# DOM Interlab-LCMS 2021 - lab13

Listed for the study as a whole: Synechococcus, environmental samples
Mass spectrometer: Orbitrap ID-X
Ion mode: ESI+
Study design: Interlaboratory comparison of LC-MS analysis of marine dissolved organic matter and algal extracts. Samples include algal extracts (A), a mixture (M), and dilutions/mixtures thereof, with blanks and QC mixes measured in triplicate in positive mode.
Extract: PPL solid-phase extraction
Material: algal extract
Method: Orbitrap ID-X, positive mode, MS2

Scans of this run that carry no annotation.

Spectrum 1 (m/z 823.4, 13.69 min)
109.2=4%;
149.3=4%;
173.5=7%;
229.4=7%;
269.4=20%;
270.4=6%;
277.5=9%;
313.6=100%;
314.6=30%;
349.5=5%;
351.6=11%;
369.6=6%;
467.8=12%;
468.8=6%;
497.8=6%;
507.9=63%;
508.9=44%;
590.1=19%;
591.1=18%;
608.1=11%;
609.1=10%;
823.3=4%

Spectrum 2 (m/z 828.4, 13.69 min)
92.0=1%;
92.0=2%;
92.2=1%;
92.2=3%;
173.5=4%;
243.3=1%;
313.6=3%;
314.6=1%;
353.6=4%;
497.8=17%;
498.8=8%;
571.9=8%;
572.9=4%;
828.4=100%

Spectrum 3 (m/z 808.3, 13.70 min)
89.8=2%;
89.8=2%;
89.9=1%;
109.2=2%;
133.2=1%;
146.8=2%;
146.9=1%;
173.5=2%;
227.4=1%;
311.6=1%;
313.6=13%;
314.6=4%;
336.8=1%;
473.0=1%;
509.8=5%;
510.8=2%;
511.8=9%;
512.8=3%;
537.8=3%;
539.9=3%;
611.0=3%;
808.3=100%

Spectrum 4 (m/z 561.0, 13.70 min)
81.2=10%;
95.2=11%;
107.2=8%;
109.2=9%;
125.2=18%;
153.2=7%;
173.5=10%;
189.3=10%;
203.3=25%;
217.4=10%;
227.4=13%;
235.4=11%;
259.4=89%;
260.4=12%;
309.5=74%;
310.6=21%;
493.8=100%;
494.8=48%;
525.9=5%;
526.9=5%;
561.0=5%;
561.1=45%

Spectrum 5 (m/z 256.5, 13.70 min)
59.6=3%;
73.2=3%;
91.7=3%;
94.7=4%;
97.7=4%;
116.2=4%;
132.8=4%;
133.2=5%;
173.5=4%;
173.5=21%;
173.5=24%;
173.6=4%;
181.9=3%;
187.5=3%;
233.6=4%;
239.4=5%;
240.1=3%;
256.3=4%;
256.5=100%

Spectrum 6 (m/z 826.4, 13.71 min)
95.2=5%;
173.5=5%;
227.4=4%;
229.4=3%;
261.5=5%;
311.6=4%;
313.6=45%;
314.6=17%;
315.6=8%;
352.6=6%;
389.6=5%;
391.6=8%;
497.8=13%;
498.8=8%;
509.9=4%;
570.9=4%;
593.1=4%;
629.1=10%;
630.1=13%;
638.0=3%;
639.0=5%;
826.3=100%

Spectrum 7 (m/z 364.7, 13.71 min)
71.2=7%;
73.1=23%;
85.2=5%;
89.1=59%;
107.2=3%;
130.2=8%;
133.2=16%;
151.2=100%;
152.3=4%;
173.5=5%;
173.5=10%;
179.3=2%;
319.6=6%;
347.6=3%

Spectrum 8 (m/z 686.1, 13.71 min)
95.2=6%;
104.1=4%;
109.2=5%;
121.2=6%;
123.9=4%;
173.5=28%;
173.5=17%;
226.4=6%;
228.1=4%;
266.5=4%;
284.6=9%;
309.5=5%;
311.6=9%;
313.6=13%;
425.6=4%;
483.8=11%;
493.0=29%;
511.0=25%;
521.9=5%;
648.1=13%;
649.1=6%;
686.1=100%

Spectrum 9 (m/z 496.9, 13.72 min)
89.1=55%;
130.2=7%;
133.2=48%;
134.2=3%;
173.5=2%;
177.3=15%;
195.3=4%;
239.4=4%;
283.5=100%;
284.5=13%;
479.9=3%;
496.9=6%

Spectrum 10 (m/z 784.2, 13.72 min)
125.2=6%;
130.0=5%;
162.8=6%;
173.5=49%;
173.5=13%;
181.5=8%;
207.4=6%;
266.7=7%;
282.6=7%;
313.6=28%;
462.1=7%;
483.3=7%;
497.8=28%;
505.2=7%;
588.1=21%;
670.1=22%;
685.1=13%;
749.1=7%;
752.2=13%;
753.2=8%;
784.2=100%;
784.3=20%

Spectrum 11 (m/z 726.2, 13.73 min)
85.1=1%;
87.9=1%;
97.1=1%;
109.2=1%;
114.1=1%;
173.5=2%;
173.5=6%;
251.4=6%;
253.9=1%;
313.6=3%;
451.3=1%;
469.7=6%;
470.7=1%;
497.8=14%;
498.8=5%;
515.2=1%;
515.5=1%;
551.0=1%;
564.0=1%;
643.9=1%;
726.2=100%;
726.3=1%

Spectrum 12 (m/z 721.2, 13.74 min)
95.2=5%;
105.2=4%;
147.3=15%;
165.3=9%;
173.5=22%;
211.3=5%;
229.4=24%;
247.3=8%;
267.4=18%;
268.4=4%;
285.5=37%;
286.5=5%;
313.6=100%;
314.6=27%;
465.6=8%;
497.8=22%;
509.0=16%;
510.0=4%;
523.9=72%;
524.9=34%;
527.0=14%;
528.0=5%

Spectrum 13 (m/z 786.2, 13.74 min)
126.1=2%;
135.3=3%;
146.8=3%;
146.9=3%;
163.1=2%;
173.5=5%;
193.9=2%;
220.8=2%;
277.5=3%;
284.0=3%;
311.5=18%;
311.6=4%;
312.5=3%;
313.6=14%;
314.6=4%;
355.7=3%;
497.8=9%;
529.7=3%;
588.0=3%;
590.1=10%;
686.1=4%;
786.2=100%

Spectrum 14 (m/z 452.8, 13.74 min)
89.1=46%;
130.2=5%;
133.2=41%;
134.2=2%;
151.2=5%;
177.3=7%;
195.3=4%;
239.4=100%;
240.4=9%;
435.8=3%

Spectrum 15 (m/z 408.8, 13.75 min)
89.1=42%;
107.2=3%;
133.2=26%;
151.2=5%;
177.3=5%;
195.3=100%;
196.3=7%

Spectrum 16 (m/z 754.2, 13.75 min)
279.4=6%;
280.4=1%;
313.6=2%;
497.7=6%;
497.8=17%;
498.7=2%;
498.8=6%;
592.0=1%;
754.2=100%;
754.3=1%

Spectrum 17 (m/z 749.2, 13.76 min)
95.2=3%;
109.1=3%;
133.2=3%;
161.3=9%;
171.3=4%;
173.5=5%;
189.3=16%;
207.3=10%;
225.3=30%;
226.3=4%;
281.4=30%;
282.4=6%;
313.5=18%;
313.6=100%;
314.5=4%;
314.6=24%;
519.9=66%;
520.9=30%;
537.9=28%;
538.9=11%;
551.9=35%;
552.9=16%

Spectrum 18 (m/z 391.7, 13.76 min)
71.2=3%;
87.1=2%;
89.1=89%;
90.2=3%;
107.2=7%;
130.2=4%;
133.2=42%;
149.2=6%;
151.2=9%;
177.3=8%;
195.3=100%;
196.3=7%

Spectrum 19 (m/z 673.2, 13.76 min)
87.1=10%;
89.1=100%;
90.2=4%;
130.2=11%;
131.2=4%;
133.2=94%;
134.2=5%;
173.5=7%;
175.3=2%;
177.3=32%;
178.3=2%;
221.4=6%;
239.4=3%;
283.5=4%;
327.5=3%;
371.6=4%;
415.7=4%;
459.7=95%;
460.7=19%;
656.1=5%;
657.2=2%;
673.2=60%

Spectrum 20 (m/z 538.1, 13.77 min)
73.1=3%;
91.1=3%;
114.2=2%;
173.5=5%;
223.3=5%;
224.3=3%;
225.3=2%;
264.5=4%;
281.6=35%;
282.6=100%;
283.6=20%;
285.3=6%;
286.3=4%;
299.6=34%;
300.6=8%;
355.4=8%;
356.4=12%;
371.5=4%;
372.5=6%;
537.9=16%;
538.1=33%

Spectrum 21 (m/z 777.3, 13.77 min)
133.2=22%;
146.9=15%;
173.5=21%;
175.2=13%;
227.4=17%;
281.4=15%;
309.5=14%;
311.6=17%;
313.6=100%;
314.6=31%;
361.2=14%;
497.8=23%;
500.7=11%;
519.9=26%;
520.9=17%;
551.9=19%;
554.0=18%;
591.9=22%;
615.1=34%;
642.1=13%;
742.2=46%;
777.3=19%

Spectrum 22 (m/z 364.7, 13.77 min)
71.2=2%;
89.1=59%;
107.2=3%;
130.2=8%;
133.2=10%;
151.2=100%;
152.3=5%

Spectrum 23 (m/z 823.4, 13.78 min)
95.2=4%;
109.2=7%;
173.3=4%;
229.4=28%;
230.4=5%;
239.5=3%;
269.4=9%;
277.5=9%;
313.6=100%;
314.6=27%;
351.6=9%;
352.6=3%;
369.6=7%;
370.6=3%;
467.8=46%;
468.8=25%;
507.9=35%;
508.9=22%;
590.1=16%;
591.1=15%;
608.1=11%;
609.1=10%

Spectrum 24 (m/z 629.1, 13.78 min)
87.1=6%;
89.1=100%;
90.2=3%;
130.2=3%;
131.2=2%;
133.2=92%;
134.2=4%;
173.5=5%;
177.3=28%;
178.3=2%;
221.4=5%;
239.4=2%;
283.5=3%;
313.6=3%;
327.5=5%;
371.6=5%;
415.7=93%;
416.7=21%;
431.7=2%;
612.1=5%;
629.1=46%

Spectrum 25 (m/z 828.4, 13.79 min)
92.0=1%;
92.0=2%;
92.2=2%;
92.2=2%;
127.2=1%;
313.6=3%;
353.6=4%;
354.6=1%;
355.4=1%;
497.8=15%;
498.8=7%;
571.9=6%;
572.9=4%;
603.1=1%;
666.2=1%;
828.2=1%;
828.4=100%

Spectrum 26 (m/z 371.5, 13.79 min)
73.1=27%;
91.1=51%;
114.2=100%;
115.2=2%;
115.2=4%;
116.2=3%;
167.2=4%;
173.5=3%;
190.3=3%;
267.3=4%;
269.2=16%;
285.3=87%;
286.3=15%;
299.4=15%;
300.4=3%;
303.3=12%;
308.3=9%;
322.4=3%;
326.4=10%;
355.4=68%;
356.4=20%;
371.5=2%

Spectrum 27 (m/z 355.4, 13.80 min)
61.6=4%;
67.1=4%;
73.1=58%;
79.7=3%;
85.9=3%;
91.1=74%;
92.1=5%;
114.2=38%;
154.1=4%;
173.5=6%;
173.5=34%;
173.6=6%;
216.7=4%;
267.3=8%;
269.2=16%;
285.3=100%;
286.3=17%;
303.3=8%;
308.3=5%;
326.1=4%;
355.4=92%;
355.6=45%

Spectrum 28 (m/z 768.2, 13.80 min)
95.2=3%;
109.2=2%;
128.2=3%;
133.2=2%;
134.2=2%;
136.1=2%;
138.1=3%;
146.8=5%;
146.8=5%;
149.5=3%;
153.3=3%;
173.5=5%;
226.1=3%;
226.2=3%;
227.4=5%;
235.8=3%;
313.6=12%;
511.7=9%;
579.9=15%;
606.1=5%;
768.2=100%;
768.3=4%

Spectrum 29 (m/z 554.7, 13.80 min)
73.1=7%;
91.1=8%;
114.2=26%;
173.5=5%;
223.3=65%;
224.3=11%;
225.3=22%;
264.4=7%;
285.3=34%;
286.3=8%;
297.4=8%;
299.4=39%;
300.4=11%;
308.3=5%;
322.4=7%;
326.4=4%;
355.4=100%;
356.4=40%;
359.4=5%;
371.5=70%;
372.5=36%;
373.5=7%

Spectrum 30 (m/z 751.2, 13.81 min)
163.3=9%;
173.5=20%;
181.3=15%;
191.3=18%;
192.3=8%;
209.3=13%;
210.3=7%;
227.4=20%;
228.4=8%;
283.4=13%;
284.4=9%;
313.6=90%;
314.6=89%;
315.5=45%;
315.6=12%;
316.5=38%;
539.9=8%;
540.9=28%;
541.9=7%;
554.0=29%;
555.0=100%;
556.0=28%

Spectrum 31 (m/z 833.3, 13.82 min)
97.2=8%;
109.2=5%;
161.2=5%;
163.2=7%;
173.5=11%;
227.4=8%;
235.3=27%;
236.3=11%;
237.3=46%;
245.4=11%;
299.4=5%;
311.6=9%;
313.6=100%;
314.6=23%;
473.8=18%;
474.8=31%;
475.8=74%;
483.8=17%;
588.0=5%;
637.1=6%;
638.1=8%;
655.1=12%

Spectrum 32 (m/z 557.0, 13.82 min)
73.1=12%;
89.1=100%;
133.2=94%;
177.3=29%;
223.3=35%;
224.3=17%;
225.3=18%;
285.3=12%;
287.3=20%;
301.4=14%;
327.5=11%;
355.4=19%;
356.4=24%;
357.4=47%;
358.4=28%;
371.5=10%;
371.6=98%;
372.5=16%;
372.6=30%;
373.5=33%;
374.5=26%;
557.0=32%

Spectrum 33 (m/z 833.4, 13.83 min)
95.2=6%;
97.2=12%;
125.2=5%;
127.2=4%;
145.2=4%;
161.2=16%;
173.5=7%;
173.5=13%;
227.4=4%;
235.3=96%;
236.3=15%;
239.5=7%;
311.6=16%;
313.6=100%;
314.6=38%;
324.5=9%;
473.8=92%;
474.8=87%;
604.1=4%;
636.1=5%;
637.1=14%;
655.1=27%

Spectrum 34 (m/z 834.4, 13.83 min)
109.2=9%;
155.3=7%;
173.3=9%;
173.5=15%;
227.4=18%;
235.3=14%;
237.3=31%;
245.4=25%;
299.4=10%;
311.6=10%;
313.6=100%;
314.6=16%;
473.8=7%;
474.8=12%;
475.8=55%;
483.8=35%;
588.1=13%;
602.0=7%;
606.1=7%;
638.1=15%;
655.1=9%;
656.1=8%

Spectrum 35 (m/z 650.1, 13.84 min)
81.2=3%;
95.2=4%;
97.2=10%;
121.2=3%;
141.2=20%;
146.8=3%;
146.9=2%;
173.5=2%;
173.5=3%;
307.6=2%;
311.6=3%;
313.6=100%;
337.6=2%;
453.8=14%;
616.0=3%;
650.0=2%;
650.1=9%;
650.1=26%

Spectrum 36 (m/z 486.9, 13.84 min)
83.2=11%;
95.2=7%;
111.2=12%;
128.2=15%;
138.2=9%;
139.2=37%;
156.3=60%;
157.2=7%;
157.3=7%;
173.5=18%;
174.3=34%;
189.3=7%;
213.3=8%;
230.4=15%;
313.6=31%;
314.6=8%;
468.8=100%;
468.9=4%;
469.8=32%

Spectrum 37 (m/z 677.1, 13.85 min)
81.2=5%;
93.2=4%;
95.2=7%;
109.2=4%;
121.2=12%;
139.2=5%;
167.3=6%;
173.5=21%;
173.5=10%;
239.5=4%;
241.4=44%;
242.4=7%;
284.6=5%;
313.6=40%;
314.6=12%;
479.8=100%;
480.9=38%;
482.9=32%;
483.9=11%;
501.0=19%;
502.0=9%;
677.1=9%

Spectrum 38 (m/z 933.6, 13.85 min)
95.2=8%;
107.2=5%;
109.2=6%;
121.2=9%;
123.2=5%;
145.2=4%;
146.8=4%;
173.5=5%;
223.1=5%;
232.9=5%;
245.5=5%;
263.5=6%;
311.6=100%;
312.6=37%;
313.6=13%;
337.6=60%;
338.6=31%;
574.1=48%;
575.1=73%;
592.1=16%;
593.1=15%;
810.1=5%

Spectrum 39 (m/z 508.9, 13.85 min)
71.2=3%;
81.2=4%;
95.2=3%;
173.5=8%;
173.5=6%;
177.3=2%;
196.3=3%;
197.3=2%;
226.4=3%;
253.5=7%;
254.5=27%;
271.5=8%;
281.6=9%;
282.6=25%;
299.6=9%;
310.6=3%;
458.4=2%;
481.1=2%;
508.9=100%;
508.9=11%

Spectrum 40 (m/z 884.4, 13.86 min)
129.8=11%;
146.8=14%;
146.8=18%;
146.9=23%;
162.4=11%;
167.4=13%;
173.5=26%;
198.3=12%;
222.9=13%;
275.5=14%;
313.6=76%;
329.1=13%;
409.6=21%;
450.8=15%;
497.8=20%;
527.2=17%;
597.6=15%;
597.6=15%;
622.2=16%;
650.1=16%;
832.3=16%;
884.4=100%

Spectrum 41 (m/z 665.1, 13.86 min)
81.2=2%;
83.2=2%;
95.2=3%;
109.2=18%;
155.3=6%;
173.3=12%;
173.5=2%;
229.4=76%;
230.4=9%;
239.5=3%;
313.6=97%;
314.6=18%;
467.8=100%;
468.8=35%;
665.1=2%

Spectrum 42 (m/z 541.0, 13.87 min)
89.1=100%;
90.2=15%;
130.2=5%;
133.2=92%;
134.2=25%;
173.5=10%;
177.3=19%;
178.3=9%;
209.4=8%;
221.4=4%;
239.4=5%;
283.5=5%;
284.5=5%;
327.5=80%;
328.5=84%;
329.5=21%;
524.9=9%;
526.0=2%

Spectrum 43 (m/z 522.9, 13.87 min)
71.2=1%;
77.4=1%;
89.1=1%;
89.8=1%;
95.9=1%;
97.2=1%;
108.4=1%;
109.2=3%;
133.2=2%;
146.8=1%;
146.9=1%;
173.5=2%;
173.5=1%;
210.3=53%;
211.3=5%;
266.4=3%;
313.6=4%;
314.6=1%;
327.5=2%;
522.8=2%;
522.9=100%;
523.1=10%

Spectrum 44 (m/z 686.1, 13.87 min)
85.1=6%;
89.1=21%;
97.1=5%;
109.2=6%;
133.2=23%;
173.5=19%;
177.3=5%;
211.3=6%;
266.5=5%;
284.6=12%;
313.6=11%;
314.6=9%;
429.6=11%;
430.6=18%;
431.6=30%;
481.0=31%;
497.8=24%;
498.8=50%;
499.0=32%;
499.8=100%;
500.8=16%;
503.8=22%

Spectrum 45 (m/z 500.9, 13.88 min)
76.1=2%;
83.2=11%;
95.2=12%;
97.2=11%;
107.2=13%;
109.2=12%;
125.2=11%;
152.3=13%;
170.3=82%;
173.5=9%;
189.3=10%;
192.0=2%;
244.4=22%;
245.4=13%;
279.5=14%;
282.1=3%;
311.6=13%;
313.6=100%;
314.6=16%;
482.9=65%;
483.9=20%;
500.9=4%

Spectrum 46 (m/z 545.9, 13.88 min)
81.2=4%;
95.2=3%;
97.2=5%;
109.2=6%;
121.2=3%;
121.2=4%;
125.2=4%;
139.2=5%;
153.2=5%;
173.5=3%;
203.3=3%;
227.4=4%;
235.4=3%;
253.5=3%;
259.4=23%;
307.4=4%;
313.6=7%;
327.6=7%;
482.9=4%;
511.9=41%;
545.9=6%;
545.9=100%

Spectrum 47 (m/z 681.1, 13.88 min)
83.2=4%;
95.2=3%;
111.2=4%;
139.2=4%;
157.2=5%;
175.3=3%;
189.3=11%;
213.3=5%;
245.4=39%;
246.4=4%;
313.6=100%;
314.6=23%;
483.8=49%;
484.9=17%

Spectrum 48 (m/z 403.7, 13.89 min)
105.1=9%;
147.2=17%;
148.2=100%;
149.2=6%;
165.3=46%;
166.3=3%;
173.5=3%;
173.5=5%;
281.6=28%;
282.6=11%;
282.6=3%;
385.7=2%;
403.7=26%

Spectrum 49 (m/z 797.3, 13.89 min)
91.1=3%;
97.2=3%;
107.2=5%;
109.2=3%;
127.2=4%;
145.2=4%;
163.2=3%;
173.5=19%;
199.3=70%;
200.3=9%;
239.5=4%;
313.6=4%;
313.6=100%;
314.6=24%;
322.5=4%;
425.8=2%;
437.8=75%;
438.8=27%;
497.8=9%;
498.8=3%;
766.2=6%;
797.3=28%

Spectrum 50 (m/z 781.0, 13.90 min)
91.1=22%;
149.2=29%;
167.2=27%;
173.5=27%;
173.5=27%;
223.3=67%;
225.3=23%;
285.3=70%;
299.4=51%;
345.3=53%;
355.4=84%;
356.4=23%;
357.4=45%;
359.4=100%;
360.4=33%;
371.5=33%;
415.4=80%;
416.4=37%;
419.4=56%;
489.5=47%;
490.5=30%;
781.2=30%

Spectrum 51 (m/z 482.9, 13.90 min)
71.2=8%;
83.2=8%;
89.1=100%;
90.2=13%;
101.2=8%;
109.2=10%;
111.2=6%;
133.2=63%;
134.2=21%;
146.8=4%;
146.9=3%;
172.3=7%;
177.3=20%;
178.3=6%;
189.3=7%;
235.8=3%;
283.5=85%;
284.5=79%;
285.5=13%;
384.9=3%;
466.8=6%;
467.8=8%

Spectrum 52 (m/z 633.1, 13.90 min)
79.1=4%;
81.2=7%;
95.2=4%;
97.0=3%;
97.2=7%;
107.2=7%;
109.2=5%;
121.2=3%;
123.2=4%;
125.2=5%;
161.3=7%;
173.5=36%;
199.3=81%;
200.3=11%;
283.5=6%;
311.6=100%;
312.6=18%;
435.8=71%;
436.8=17%;
447.3=3%;
453.8=4%;
625.0=3%

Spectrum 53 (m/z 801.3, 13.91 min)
95.2=9%;
173.5=16%;
173.5=21%;
261.5=11%;
273.5=25%;
274.5=27%;
311.6=14%;
313.6=83%;
314.6=23%;
327.6=9%;
335.6=17%;
347.6=12%;
348.6=14%;
353.6=10%;
574.1=10%;
586.0=18%;
587.0=100%;
588.0=45%;
592.1=9%;
605.1=25%;
606.1=45%;
660.0=8%

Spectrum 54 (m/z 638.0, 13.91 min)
90.5=3%;
146.8=3%;
146.9=4%;
146.9=3%;
173.5=3%;
173.5=3%;
277.5=3%;
309.6=6%;
310.6=6%;
311.6=3%;
313.6=5%;
327.7=3%;
383.5=10%;
491.7=7%;
495.8=13%;
496.8=3%;
503.7=22%;
535.8=4%;
579.8=73%;
592.2=4%;
594.2=3%;
638.0=100%

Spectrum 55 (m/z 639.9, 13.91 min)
173.5=8%;
313.6=2%;
465.7=11%;
466.7=2%;
479.7=3%;
480.7=7%;
481.7=2%;
503.7=9%;
504.7=4%;
521.8=6%;
522.8=2%;
547.8=3%;
548.8=2%;
565.8=81%;
566.8=30%;
579.8=2%;
580.8=22%;
581.8=7%;
607.9=11%;
608.9=5%;
639.9=100%;
640.0=2%

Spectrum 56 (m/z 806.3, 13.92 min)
89.6=1%;
89.6=2%;
89.7=1%;
89.7=1%;
173.5=1%;
173.5=7%;
243.3=1%;
279.5=1%;
313.6=7%;
314.6=2%;
331.5=5%;
332.5=1%;
497.8=12%;
498.8=5%;
509.8=4%;
510.8=2%;
537.8=3%;
549.8=4%;
550.8=1%;
591.1=2%;
644.1=1%;
806.3=100%

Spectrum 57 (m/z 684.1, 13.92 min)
173.5=1%;
209.3=1%;
313.6=2%;
427.6=6%;
428.6=1%;
497.8=17%;
498.8=5%;
521.9=1%;
648.1=1%;
650.1=1%;
684.0=1%;
684.1=100%;
684.3=1%

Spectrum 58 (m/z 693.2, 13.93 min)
81.2=5%;
95.2=3%;
147.3=5%;
165.3=7%;
173.5=4%;
239.4=15%;
239.5=2%;
240.4=2%;
313.6=100%;
314.6=24%;
477.9=10%;
478.9=4%

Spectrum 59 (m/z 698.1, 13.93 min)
85.1=1%;
97.1=1%;
127.2=1%;
146.9=1%;
313.6=2%;
441.6=9%;
442.7=2%;
497.8=19%;
498.8=5%;
523.0=1%;
662.1=1%;
698.1=100%

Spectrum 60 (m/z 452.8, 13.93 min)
89.1=45%;
130.2=5%;
133.2=41%;
151.2=4%;
177.3=7%;
195.3=4%;
239.4=100%;
240.4=9%;
435.8=6%

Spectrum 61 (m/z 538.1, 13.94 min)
173.5=2%;
281.6=32%;
282.6=100%;
283.6=19%;
299.6=34%;
300.6=8%;
538.1=31%

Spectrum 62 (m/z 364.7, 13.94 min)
69.1=5%;
71.2=33%;
72.2=12%;
85.2=25%;
86.2=7%;
89.1=71%;
90.2=17%;
99.2=4%;
103.2=10%;
130.2=9%;
133.2=9%;
151.2=100%;
152.0=3%;
152.3=42%;
165.9=3%;
173.5=16%;
271.5=4%;
272.5=19%;
347.2=3%;
348.7=9%

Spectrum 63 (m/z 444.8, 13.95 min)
69.1=8%;
83.2=8%;
85.2=12%;
95.2=11%;
97.2=16%;
109.2=11%;
111.2=8%;
113.2=13%;
121.2=8%;
173.5=26%;
217.4=18%;
225.4=8%;
235.4=12%;
253.5=18%;
271.5=100%;
272.5=17%;
395.7=45%;
396.7=6%;
398.7=7%;
426.8=6%;
427.8=25%;
444.8=33%
